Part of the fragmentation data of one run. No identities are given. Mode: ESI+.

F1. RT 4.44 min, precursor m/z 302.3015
**MAJOR** 266.2478
**MODERATE** 236.2370 267.2489 183.1748
**MINOR** 284.2574 249.2202 200.1960 106.0649 264.2293 237.2421 109.1014 107.0699 123.1136 234.2221

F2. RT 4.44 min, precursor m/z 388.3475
**MAJOR** 386.2946 311.2232 227.2004 209.1868
**MODERATE** 144.1021 133.1031 118.0856 317.1406 305.1438 207.1055 95.0849 98.9782 133.0252 152.9525

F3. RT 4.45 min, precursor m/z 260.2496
**MAJOR** 199.1698 106.0852 200.1734 143.1181
**MODERATE** 181.0592 151.0455 258.2506 123.1180 242.0676 157.0838 167.1091 223.1263 131.0035 158.0472

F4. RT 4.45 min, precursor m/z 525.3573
**MAJOR** 347.2547 348.2641 523.2176 211.1317 236.1709 329.2456 523.3254
**MODERATE** 490.2740 162.0210 214.1137 177.0289 361.2818 116.0153 117.0689

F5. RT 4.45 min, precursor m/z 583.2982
**MAJOR** 580.3469 117.0693 143.0818 523.2040 581.3698 237.1558 416.1898 442.2813 105.0683 261.1374 313.1910 128.0619 153.0951 424.1693

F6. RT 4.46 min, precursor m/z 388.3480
**MAJOR** 386.2885
**MINOR** 296.0951 211.1335 227.1969 229.0680 144.1093 167.1296 362.7002 151.1481 163.0882 198.0676 230.0954 346.1425 109.0986

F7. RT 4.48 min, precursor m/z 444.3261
**MAJOR** 305.2459 323.2583
**MODERATE** 283.1576 287.2337 207.1685 131.0844 306.2535 133.0992 261.1159 324.2640 105.0704 430.3068 95.0876 409.2491

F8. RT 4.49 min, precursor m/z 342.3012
**MAJOR** 163.0757 105.0330 283.1901
**MINOR** 226.2208 284.1930 209.0701 129.0786 123.0856 167.1450 106.0368 133.1008 145.0670 117.0917 144.0950

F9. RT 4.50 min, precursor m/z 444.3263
**MAJOR** 305.2469 323.2559
**MODERATE** 306.2513 324.2650 287.2324 209.1534
**MINOR** 409.2695 164.1512 410.2567 418.7326 116.0741 119.0902 293.1943 351.9444

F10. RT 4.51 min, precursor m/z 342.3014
**MAJOR** 283.1900 163.0760
**MODERATE** 181.1610 105.0335 284.1938
**MINOR** 199.1726 106.0358 164.0771 328.1708 307.1892 199.0958 331.7726 163.1441 97.0610

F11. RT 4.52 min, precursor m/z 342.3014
**MAJOR** 283.1902 163.0750 105.0327
**MODERATE** 163.1496 284.1946 340.2500 164.0769 181.1582
**MINOR** 199.1651 121.1003 301.1356 144.1020 241.1449 281.1679

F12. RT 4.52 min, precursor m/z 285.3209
**MAJOR** 240.2322
**MODERATE** 241.2365
**MINOR** 109.1027 227.1384 135.1185 183.1703 189.1646

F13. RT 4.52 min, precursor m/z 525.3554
**MAJOR** 347.2594 329.2462 215.1440 129.0733 209.1188 311.2353 312.2400 131.0870 233.1541 265.1086 509.2699 381.2345 523.2495 122.0987

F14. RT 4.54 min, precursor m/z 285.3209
**MAJOR** 240.2322
**MODERATE** 241.2349 106.0856
**MINOR** 267.0432 167.0395 263.1232 283.1561 151.1113 171.0331 247.1732 268.2467 123.1179 165.0668 197.1177

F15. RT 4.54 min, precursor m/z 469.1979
**MAJOR** 466.2995 261.1079 279.1565 421.1932 259.0850 370.6797 119.0836 211.1449 289.1772 358.0764 183.0939 303.0909 431.1007 95.0539

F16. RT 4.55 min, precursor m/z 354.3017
**MAJOR** 295.1897 296.1897
**MODERATE** 337.2522 165.1639 138.1387 183.0603 223.0964 149.0677 135.1246 136.0831 331.7361 187.1447 220.0098 264.2015

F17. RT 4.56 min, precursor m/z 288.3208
**MAJOR** 271.1900 106.0850
**MODERATE** 245.1728 272.1976 123.0787 286.2947 200.1237 241.2318 213.1168 227.1593
**MINOR** 271.2737 115.0439 173.1440 197.1563

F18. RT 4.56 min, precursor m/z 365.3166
**MAJOR** 262.2117 307.2718 363.2171 321.2821
**MODERATE** 127.0715 291.1957 349.0148 349.2600 193.1633 240.1378 255.2589 147.1225 187.8797 340.1354

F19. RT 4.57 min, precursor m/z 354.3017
**MAJOR** 295.1890
**MODERATE** 193.1554 352.2127 296.3173 194.1667 297.1945 107.0831 156.0587 272.0405 273.1960 347.6567 343.1194 162.0664 213.1139

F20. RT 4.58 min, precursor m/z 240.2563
**MAJOR** 163.0748 105.0334
**MODERATE** 164.0781 218.1030 169.0873 163.1515 195.0514 237.1035
**MINOR** 109.0611 163.1108 97.0609 171.0331 197.0502 221.1489

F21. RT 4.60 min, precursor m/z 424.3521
**MAJOR** 235.2080 422.2959 365.2297 409.2676 355.2663 264.2049 127.1075 81.9947 300.2319 325.1534 422.2135 95.0830 165.0260 311.1535

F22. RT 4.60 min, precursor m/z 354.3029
**MAJOR** 295.1890
**MODERATE** 296.1892
**MINOR** 167.1026 193.1613 137.1322 109.1014 163.0783 107.0843 153.0852 168.1110 173.0935 156.0787 337.1685 109.1276

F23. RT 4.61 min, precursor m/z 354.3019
**MAJOR** 295.1885
**MODERATE** 296.1954 165.1615 109.1022 144.1048 193.1576 151.1506 197.0588 352.2234 126.0913
**MINOR** 187.1449 196.1751 121.0640 247.0016

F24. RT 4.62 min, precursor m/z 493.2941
**MAJOR** 147.1166 333.1684 459.3178 491.2699 147.0527 133.0665 209.0500 218.0974 395.1404 409.3110 223.0580 227.1297 121.1034 377.1774

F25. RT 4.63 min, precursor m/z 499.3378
**MAJOR** 303.2307 481.2729 482.2646 304.2344
**MODERATE** 285.2215 321.2409 396.2559 483.2612 161.1317 116.0165 187.1488 162.0224 353.2116 121.1020

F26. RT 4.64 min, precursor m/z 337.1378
**MAJOR** 335.2184
**MODERATE** 335.1818 123.1146 266.1020 107.0955 135.0461 301.1765
**MINOR** 105.0307 193.1237 238.0812 235.1972 295.7462 313.1427 121.0640

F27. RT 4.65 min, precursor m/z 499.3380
**MAJOR** 303.2313 481.2737 285.2228 321.2386 261.1105
**MODERATE** 396.2521 353.2163 189.1255 304.2364 162.0229 116.0146 482.2619 257.2243 483.2742

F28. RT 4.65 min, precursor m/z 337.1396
**MAJOR** 335.2197 335.1795
**MODERATE** 281.0568 201.1377 293.1943 183.1035 306.6668 282.1377 318.1576 165.1180 175.0294 195.1349 231.0597 265.1041

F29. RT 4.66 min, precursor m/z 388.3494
**MAJOR** 386.2884
**MODERATE** 296.0952 163.0811 263.2299 169.0836 189.1045 297.1395 386.2267 289.1707 93.0717 136.0832 147.0816 149.1334 209.1362

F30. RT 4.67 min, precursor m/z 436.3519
**MAJOR** 119.0848 123.0784 305.1196 377.2355 399.2346 181.1154 245.1273 227.0638 311.2133 99.0811 141.0728 372.7156 386.2513 394.1728

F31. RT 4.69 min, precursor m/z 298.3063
**MAJOR** 280.2629
**MODERATE** 281.2640 250.2504
**MINOR** 105.0303 197.1901 289.1572 257.2502 276.1256 278.2470 282.2659 123.1180 237.2263 287.8908 169.1534

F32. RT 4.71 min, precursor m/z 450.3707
**MAJOR** 414.2996 415.3029
**MODERATE** 432.3127 433.3144 339.2717 107.0824
**MINOR** 119.0853 413.2460 163.1165 189.1585 105.0694 157.1002 172.0933 227.1281

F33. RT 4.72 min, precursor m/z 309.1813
**MAJOR** 235.0738 277.1221 133.0640 161.0563 103.0527 207.0802 162.0665 213.0891 107.0485 225.0896 137.0605 193.0659 147.0789 163.0712

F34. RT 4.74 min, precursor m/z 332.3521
**MAJOR** 149.0603
**MODERATE** 105.0330 150.0618
**MINOR** 106.0361 223.1014 147.0768 330.1198 108.0876 153.0927 167.1451 165.0925 287.1896 130.0476 295.2337

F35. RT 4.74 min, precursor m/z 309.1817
**MAJOR** 277.1217 137.0585 161.0588 185.0961 235.0751 249.1241 119.0480 115.0526 171.0796 162.0662 229.0861 133.0657 147.0475 216.1092

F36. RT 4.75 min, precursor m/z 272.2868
**MAJOR** 254.2478
**MODERATE** 255.2498 224.2349
**MINOR** 236.2346 100.0767 225.2379 191.1781 256.2563 123.1180 241.1095 237.1777 133.0962 149.1334 101.0799

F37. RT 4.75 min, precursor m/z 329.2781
**MAJOR** 149.0597
**MODERATE** 105.0332 147.0745 165.1614
**MINOR** 129.0645 130.0515 183.1734 234.1039 227.0667 228.1225 184.1488 283.0789 184.0274 305.1298

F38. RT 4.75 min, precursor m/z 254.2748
**MAJOR** 163.0746 224.2342 164.0759 236.2438
**MODERATE** 244.1134 209.0902 183.1707 99.0494 220.1811 99.0672 139.1056 149.1358 237.1741 189.0326

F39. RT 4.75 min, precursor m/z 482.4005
**MAJOR** 254.2472 119.0847 123.1211 463.2988 195.1044 313.2261 371.1969 465.2701 165.9955 129.0795 364.1746 425.3124 137.0311 153.1271

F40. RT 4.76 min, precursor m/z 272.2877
**MAJOR** 254.2480
**MODERATE** 255.2496 100.0748 224.2362
**MINOR** 236.2335 94.0294 109.0997 180.1774 113.9590 108.0751 139.0071 227.0697 177.1611 191.1754

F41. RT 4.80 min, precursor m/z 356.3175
**MAJOR** 297.2041 342.1924
**MODERATE** 298.2091 213.1859 299.2097 195.1693
**MINOR** 341.2405 343.1997 314.1753 312.0909 239.1318 153.1666 212.0881 243.1392

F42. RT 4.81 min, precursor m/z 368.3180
**MAJOR** 366.1379 309.2040
**MODERATE** 366.2697 360.6738 127.1098 107.0895 207.1785 163.0762 250.1205 91.0555 115.0547 119.0837 160.0532 157.1263

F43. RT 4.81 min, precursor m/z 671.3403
**MAJOR** 669.2806
**MODERATE** 105.0363 668.3511 149.0589 315.1244 220.1400 336.2348 365.2533 289.1362 329.1309 486.1863 206.0056 214.0790 294.2270

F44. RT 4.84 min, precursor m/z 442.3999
**MAJOR** 439.3307 440.2616 239.1350 365.2627 440.3329 155.0498 261.1191 153.0559 307.6637 378.1514 273.1407 383.2059 424.2558 125.0942

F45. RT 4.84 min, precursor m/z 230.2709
**MAJOR** 149.0587 212.2343 228.2626 213.2508 150.0625 105.0460 117.0036 211.8884 100.1129 177.8872 192.0921 211.0557 214.1137 217.1620

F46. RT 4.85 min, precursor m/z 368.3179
**MAJOR** 366.2720 366.1401 207.1698
**MODERATE** 157.0460 110.0731 365.1300 226.1093 358.1561 233.1651 268.1561 173.1408 189.1637 285.6891 330.2140

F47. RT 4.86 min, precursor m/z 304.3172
**MAJOR** 286.2726 268.2635
**MODERATE** 287.2777 256.2623 257.2677 269.2662 240.2664 251.2326 280.0745
**MINOR** 250.2526 278.1115 106.0484 212.0765 217.0388

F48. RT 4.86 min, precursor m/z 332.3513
**MAJOR** 149.0595
**MODERATE** 105.0325 150.0643
**MINOR** 294.2817 279.2278 297.2074 209.1421 270.2797 315.2070 303.1710 178.0648 190.1214 162.0211 223.0789

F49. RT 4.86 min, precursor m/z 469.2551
**MAJOR** 437.2759 409.1863 355.6769 261.1130 467.2839 361.2140 117.0724 139.1067 163.0756 200.1578 327.2292 393.7151 221.0761 277.2038

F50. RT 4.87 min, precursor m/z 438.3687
**MAJOR** 379.2524 277.2104 435.2914 145.1064 163.1126 396.7190 436.2844 120.0860 436.2357 141.1154 168.9984 281.1536 413.1859 95.0453

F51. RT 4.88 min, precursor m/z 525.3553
**MAJOR** 329.2430 509.2742 508.2835 507.2849 231.1685 99.0791 487.3460 239.1717 369.7084 422.2740 523.2539 293.2216 311.2410 105.0670

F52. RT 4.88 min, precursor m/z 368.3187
**MAJOR** 366.1399 309.2025 366.2553
**MODERATE** 189.1639 365.1393 119.0866 127.0761 360.6887 103.0584 129.0764 133.1039 304.9910 350.1899 157.0465

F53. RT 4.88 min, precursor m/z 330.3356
**MAJOR** 149.0581 294.2757 105.0340
**MODERATE** 150.0643 106.0358 264.2683 261.2274
**MINOR** 295.2744 279.2365 277.2454 265.2142 174.9914 295.1927 319.6808

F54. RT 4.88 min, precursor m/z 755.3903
**MAJOR** 203.1022 165.0695 753.2725 218.0504 308.1867 585.3677 245.1303 393.2259 327.2326 561.3373 117.0666 145.0704 157.1063 180.1000

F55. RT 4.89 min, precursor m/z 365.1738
**MAJOR** 309.2071 363.2235 105.0663 221.0937 216.1054 143.0111 165.1613 363.2609 131.0946 167.1065 249.1497 347.2531 265.2239 312.2207

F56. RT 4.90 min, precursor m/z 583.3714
**MAJOR** 227.1252 581.3013 533.3424 547.3362 277.1836 401.2697 581.3262 133.1030 580.3768 363.1887 180.0946 234.0892 259.0434 403.1916

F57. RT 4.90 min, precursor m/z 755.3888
**MAJOR** 129.0684 195.1186 211.1497 210.1321 753.4102 753.4787 135.1153 436.9909 379.2147 203.1531 477.1404 382.2134 109.1027 156.0997

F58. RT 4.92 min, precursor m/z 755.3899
**MAJOR** 316.2775 515.2209 753.2934 261.1114 130.0834 195.1179 245.0616 265.1621 91.0572 143.0804 234.0581 401.2041 445.1790 116.0612

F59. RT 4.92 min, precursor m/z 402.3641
**MAJOR** 400.2970 365.2261 300.1663 199.1349 251.1620 261.0536 323.0986 145.0582 199.1574 108.0874 393.1033 153.1294 332.1273 132.0911

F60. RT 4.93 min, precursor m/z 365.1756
**MAJOR** 348.2562 243.0995
**MODERATE** 349.2608 346.1905 121.0946 354.6686 355.1743 149.1309 214.0031 241.1447 127.0783 230.0845 323.2310 93.0698

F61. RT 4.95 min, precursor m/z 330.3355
**MAJOR** 294.2789 149.0596
**MODERATE** 295.2812 264.2685 312.2887 105.0316
**MINOR** 211.2054 150.0636 265.2742 296.2834 109.0998 228.2320 293.2696 276.2650

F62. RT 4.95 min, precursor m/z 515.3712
**MAJOR** 319.2627 498.2997 497.3043 337.2712 422.2563 144.0115 459.2751 273.2606 116.0151 369.2585 293.2873 479.3330 320.2702 221.1528

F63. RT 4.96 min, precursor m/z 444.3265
**MAJOR** 441.3390 442.3434
**MODERATE** 427.2635 355.2296 305.2504 426.2648 279.2278 335.1600 159.0786 306.0927 213.0967 233.0728 277.1375 362.1288

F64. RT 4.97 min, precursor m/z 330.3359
**MAJOR** 149.0593 294.2771 105.0335
**MODERATE** 264.2698 312.2823 295.2789
**MINOR** 150.0634 105.0724 148.0586 133.9094 277.2153 153.0803 262.2465 124.1150

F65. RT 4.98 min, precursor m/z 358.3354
**MAJOR** 163.0746 299.2193 105.0328
**MODERATE** 356.2795 340.2908 300.2271
**MINOR** 105.0683 164.0774 297.2050 201.0517 207.0968 273.1076 354.7849 329.3110

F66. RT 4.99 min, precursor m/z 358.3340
**MAJOR** 163.0750 105.0329 299.2217
**MODERATE** 356.2804 164.0780 300.2256
**MINOR** 106.0365 342.2951 169.1973 352.2875 258.0556 267.2058 341.2880 272.7068

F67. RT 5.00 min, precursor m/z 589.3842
**MAJOR** 401.2174 571.3084 553.3006 213.1112 227.1277 415.2342 383.2060 397.2225 402.2169
**MODERATE** 572.3111 554.3024 416.2368 157.0829 535.2881

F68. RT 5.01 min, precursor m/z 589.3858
**MAJOR** 401.2155 571.3116 383.2032 227.1265 553.2996
**MODERATE** 554.3096 245.1415 397.2236 415.2321 384.2038 171.1010 125.0956 228.1300 402.2205

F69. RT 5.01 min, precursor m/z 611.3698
**MAJOR** 609.3189 337.1018 561.3804 267.0922 568.7855 261.0378 220.1280 193.0658 338.1075 369.2268 418.7163 149.0979 215.1069 295.2131

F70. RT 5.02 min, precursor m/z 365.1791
**MAJOR** 243.0964 237.9648 318.1398 139.0774 265.1883 363.2219 239.1870 280.1675 246.1086 299.1478 310.2144 330.1682 350.7109 232.1126

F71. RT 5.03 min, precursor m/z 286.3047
**MAJOR** 268.2639
**MODERATE** 269.2646 238.2550
**MINOR** 250.2538 270.2664 215.1828 261.2307 96.0900 126.0986 191.1507 135.1213 109.1049 197.1314 113.0588

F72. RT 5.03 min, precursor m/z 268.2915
**MAJOR** 238.2495 250.2507 197.1873 259.1557 135.1201 222.1474 247.1079 141.1264 151.0748 266.1836 123.1137 137.1336 239.1902 119.0902

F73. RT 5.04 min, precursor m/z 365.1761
**MAJOR** 267.2061 363.2772 232.1127 221.1204 309.2046 155.1042 234.2348 139.1127 252.1590 147.1130 186.1376 243.0968 329.2437 109.0280

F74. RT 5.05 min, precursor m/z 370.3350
**MAJOR** 356.2128 311.2205 357.2144 340.1814
**MODERATE** 368.2785 209.1890
**MINOR** 235.1216 312.2242 312.1624 327.1890 191.1801 328.1920 251.1517 208.1102

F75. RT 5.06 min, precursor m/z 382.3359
**MAJOR** 323.2215 324.2249
**MINOR** 221.1854 95.0864 165.1633 340.0638 251.1371 204.1775 85.0343 110.0706 137.0567 151.1090 116.9971 222.2049

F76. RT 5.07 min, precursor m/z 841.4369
**MAJOR** 370.2990 205.0962 371.2981 839.4890 541.2372 131.0832 194.1087 405.2426 113.9038 501.2857 584.2860 193.0990 235.1028 340.1945

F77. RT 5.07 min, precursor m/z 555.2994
**MAJOR** 337.1081 537.3400 553.3130 163.1263 299.1823 131.0851 315.1610 107.0883 361.1798 96.0510 103.0504 209.1492 243.1174 418.0862

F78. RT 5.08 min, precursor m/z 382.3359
**MAJOR** 323.2218
**MODERATE** 324.2245
**MINOR** 203.1820 221.1901 227.1245 109.1014 95.0857 165.1658 239.2056 193.1936 123.1127 144.1035 325.2333 137.1360

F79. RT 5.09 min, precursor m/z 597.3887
**MAJOR** 595.3421 228.1307 419.2417
**MODERATE** 365.1398 558.3344 245.0713 138.1039 565.0840 105.8565 97.1002 114.9759 351.1992 419.3313 225.1088

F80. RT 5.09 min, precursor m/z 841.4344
**MAJOR** 421.2062 481.2294 168.1105 207.0599 460.2351 155.0854 169.0995 219.1706 159.0863 437.2617 489.2467 115.0513 299.1136 359.2066

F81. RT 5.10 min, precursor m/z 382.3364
**MAJOR** 323.2223 324.2232
**MODERATE** 221.1895 165.1686
**MINOR** 109.0995 222.1915 144.1013 380.2740 195.1407 239.1972 310.0431 123.1173 237.9895 292.1266

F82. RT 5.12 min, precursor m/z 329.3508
**MAJOR** 268.2634 149.0589 105.0336
**MINOR** 277.2137 217.1941 295.2295 147.0865 243.1082 263.0785 249.9162 253.2020 327.2046 152.0343 249.1875

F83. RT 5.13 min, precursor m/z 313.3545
**MAJOR** 149.0589
**MODERATE** 268.2638 105.0341 295.2210
**MINOR** 269.2661 165.1284 296.2288 93.0334 151.1140 247.1673 279.2278 133.0974 150.0596 187.1266

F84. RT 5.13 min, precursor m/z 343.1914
**MAJOR** 163.0751 105.0330
**MODERATE** 164.0803
**MINOR** 155.1092 341.1928 265.1904 131.0833 149.0987 324.2903 142.0807 148.1252 295.6815 133.0986 189.1206

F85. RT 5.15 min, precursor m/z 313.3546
**MAJOR** 149.0590
**MODERATE** 105.0327 268.2634 150.0628 269.2670
**MINOR** 195.1322 106.0857 137.1405 269.0153 214.1509 250.1266 135.1270 143.1062 192.9415

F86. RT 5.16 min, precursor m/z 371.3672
**MAJOR** 268.2634
**MODERATE** 269.2664
**MINOR** 311.2219

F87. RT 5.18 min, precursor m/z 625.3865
**MAJOR** 337.1036
**MODERATE** 338.1083 227.1298
**MINOR** 337.2362 211.0965 609.3256 588.3390 339.1094 416.2254 623.3730 587.3472 623.2743 535.2634 623.3513

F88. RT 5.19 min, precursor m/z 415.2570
**MAJOR** 413.3106 119.0849 412.3059 189.1163 193.1154 227.1312
**MODERATE** 300.7280 175.1029 181.1233 291.1992 97.1021 113.0249 295.2266 296.1018

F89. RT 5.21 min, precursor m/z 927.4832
**MAJOR** 93.0699 365.2081 169.1035 135.0785 199.1100 366.2190 245.1335 345.3109 305.1856 193.1118 507.2337 129.0674 568.2614 868.3740

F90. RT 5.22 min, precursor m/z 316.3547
**MAJOR** 149.0593
**MODERATE** 105.0327 281.2077 163.0748 150.0621
**MINOR** 263.1978 115.0675 294.9196 106.0878 273.2096 135.1201 165.0568 177.0924 280.2276

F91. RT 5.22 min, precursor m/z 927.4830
**MAJOR** 305.1881 507.2358 91.0554 923.0269 567.2581 195.1151 924.0278 627.2795 205.0998 447.2253 185.1059 183.1218 199.1114 355.1784

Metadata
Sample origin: Homo sapiens
Instrument: maXis
Study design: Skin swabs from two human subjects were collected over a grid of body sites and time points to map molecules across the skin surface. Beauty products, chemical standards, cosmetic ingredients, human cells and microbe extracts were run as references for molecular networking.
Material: skin swab
Title: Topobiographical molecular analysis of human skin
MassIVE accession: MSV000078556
